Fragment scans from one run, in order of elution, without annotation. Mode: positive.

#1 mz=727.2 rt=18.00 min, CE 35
less abundant | 418.6 / 432.5 / 448.6 / 580.6
abundant | 286.6 / 594.4

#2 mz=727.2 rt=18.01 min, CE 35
low abundance | 565.4
less abundant | 419.6 / 432.4 / 433.5 / 448.6 / 449.6 / 580.7 / 581.7 / 594.5
abundant | 286.7 / 287.6 / 595.5

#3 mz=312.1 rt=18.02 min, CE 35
abundant | 311.7

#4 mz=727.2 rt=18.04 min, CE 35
low abundance | 278.6 / 418.7 / 564.4
less abundant | 432.4 / 448.6 / 580.5
abundant | 286.7 / 594.5

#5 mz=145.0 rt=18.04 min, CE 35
abundant | 144.7

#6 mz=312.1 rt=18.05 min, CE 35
low abundance | 164.9
less abundant | 251.8 / 253.8 / 267.0 / 268.9 / 290.8
abundant | 293.8

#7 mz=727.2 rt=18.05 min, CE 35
low abundance | 419.8
less abundant | 432.4 / 433.5 / 448.6 / 449.5 / 565.7 / 581.6 / 594.5 / 727.5
abundant | 286.6 / 287.6 / 595.5

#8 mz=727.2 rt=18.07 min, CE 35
low abundance | 564.5
less abundant | 418.7 / 432.5 / 448.6 / 580.6
abundant | 286.7 / 594.5

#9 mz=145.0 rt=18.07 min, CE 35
abundant | 144.5

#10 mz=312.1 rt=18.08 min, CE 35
abundant | 311.7

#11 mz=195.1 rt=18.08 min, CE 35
abundant | 176.8

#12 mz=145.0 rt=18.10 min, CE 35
abundant | 144.6

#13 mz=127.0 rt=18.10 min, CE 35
low abundance | 127.5
abundant | 126.5

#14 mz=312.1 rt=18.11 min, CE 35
abundant | 311.7

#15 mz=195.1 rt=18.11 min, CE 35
abundant | 194.6

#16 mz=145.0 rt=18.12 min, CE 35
abundant | 144.6

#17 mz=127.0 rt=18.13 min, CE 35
abundant | 98.9

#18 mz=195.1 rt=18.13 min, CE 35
abundant | 133.8

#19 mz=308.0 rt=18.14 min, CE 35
abundant | 248.7 / 290.7

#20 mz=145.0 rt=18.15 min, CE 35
abundant | 144.5

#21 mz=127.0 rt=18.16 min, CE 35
low abundance | 87.9
abundant | 126.6

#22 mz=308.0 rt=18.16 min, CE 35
less abundant | 154.8 / 236.7 / 259.9 / 266.7 / 279.7 / 280.9 / 299.0
abundant | 181.8 / 218.9 / 272.0 / 272.8

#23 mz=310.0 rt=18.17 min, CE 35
low abundance | 268.9 / 282.8 / 307.9
less abundant | 246.7 / 249.9 / 250.7 / 267.7 / 274.8
abundant | 292.8

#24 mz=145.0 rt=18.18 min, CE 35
abundant | 144.5

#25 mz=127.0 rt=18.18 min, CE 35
abundant | 108.9

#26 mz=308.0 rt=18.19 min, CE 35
low abundance | 180.8
less abundant | 204.8 / 244.7 / 271.9 / 272.8
abundant | 289.8 / 290.8

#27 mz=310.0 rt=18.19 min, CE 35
less abundant | 281.7 / 290.0
abundant | 208.0 / 263.8 / 292.8 / 294.3 / 301.3

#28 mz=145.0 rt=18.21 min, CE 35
abundant | 144.7

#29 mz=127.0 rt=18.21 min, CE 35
abundant | 126.5

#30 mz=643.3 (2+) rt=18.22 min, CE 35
low abundance | 324.3 / 410.8 / 486.1 / 633.0 / 634.1
less abundant | 294.5 / 410.0 / 457.5 / 469.8 / 470.7 / 552.8
abundant | 456.3 / 811.7 / 812.7

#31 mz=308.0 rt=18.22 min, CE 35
less abundant | 230.0 / 234.9 / 261.8 / 266.9 / 269.3 / 280.8
abundant | 262.8 / 271.8 / 272.8

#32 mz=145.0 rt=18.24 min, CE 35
abundant | 144.6

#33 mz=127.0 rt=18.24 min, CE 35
abundant | 126.6

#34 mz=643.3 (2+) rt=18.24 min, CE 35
low abundance | 398.5 / 409.8 / 456.7
less abundant | 294.4 / 324.8 / 325.5 / 455.9 / 477.8 / 552.7 / 580.5 / 649.8
abundant | 625.8 / 811.6 / 812.6

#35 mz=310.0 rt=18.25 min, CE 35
less abundant | 183.8 / 251.9 / 268.7
abundant | 291.7

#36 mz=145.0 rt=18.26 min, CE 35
abundant | 144.6

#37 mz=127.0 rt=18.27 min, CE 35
low abundance | 127.5
abundant | 126.5

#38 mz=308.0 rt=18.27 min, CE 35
low abundance | 194.8 / 262.8
less abundant | 184.9 / 189.8 / 223.7 / 266.7 / 279.9 / 280.7 / 282.0
abundant | 290.7

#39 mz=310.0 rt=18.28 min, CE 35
less abundant | 193.9 / 273.8 / 283.7 / 294.8
abundant | 300.7 / 307.8

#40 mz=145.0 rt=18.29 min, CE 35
low abundance | 114.8
abundant | 144.7

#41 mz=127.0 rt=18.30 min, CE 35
abundant | 126.6

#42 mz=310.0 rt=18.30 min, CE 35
less abundant | 172.0 / 249.8 / 250.9 / 252.0 / 253.8 / 267.7 / 273.9 / 274.8
abundant | 263.8 / 291.7

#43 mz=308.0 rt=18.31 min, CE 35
low abundance | 264.0
less abundant | 194.8 / 198.9 / 217.8 / 247.8 / 272.0 / 272.9 / 279.7
abundant | 290.8

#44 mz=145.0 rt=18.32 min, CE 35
abundant | 144.5

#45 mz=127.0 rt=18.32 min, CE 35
low abundance | 127.5
abundant | 126.5

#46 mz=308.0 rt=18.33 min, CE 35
low abundance | 180.9
less abundant | 271.8 / 277.8 / 279.8
abundant | 272.7 / 289.7

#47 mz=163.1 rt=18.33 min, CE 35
abundant | 162.6

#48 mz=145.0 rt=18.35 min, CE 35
abundant | 142.9

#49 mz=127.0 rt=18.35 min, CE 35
abundant | 126.6

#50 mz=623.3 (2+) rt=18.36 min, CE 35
low abundance | 614.0
less abundant | 456.3 / 610.9 / 772.0
abundant | 605.9 / 623.2 / 773.1

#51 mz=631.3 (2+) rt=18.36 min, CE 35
low abundance | 590.0
less abundant | 294.4 / 295.5 / 324.6 / 456.4 / 457.5 / 540.9 / 621.6 / 622.2 / 625.8 / 626.8 / 630.9 / 752.7 / 770.0 / 770.9
abundant | 787.8 / 788.8

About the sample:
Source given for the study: Solanum lycopersicum
MS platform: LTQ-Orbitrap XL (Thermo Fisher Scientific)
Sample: dev stage: stage 4 fruit; organism: Solanum lycopersicum; cultivar: Micro-Tom; ecotype: Micro-Tom; tissue: fruit
Data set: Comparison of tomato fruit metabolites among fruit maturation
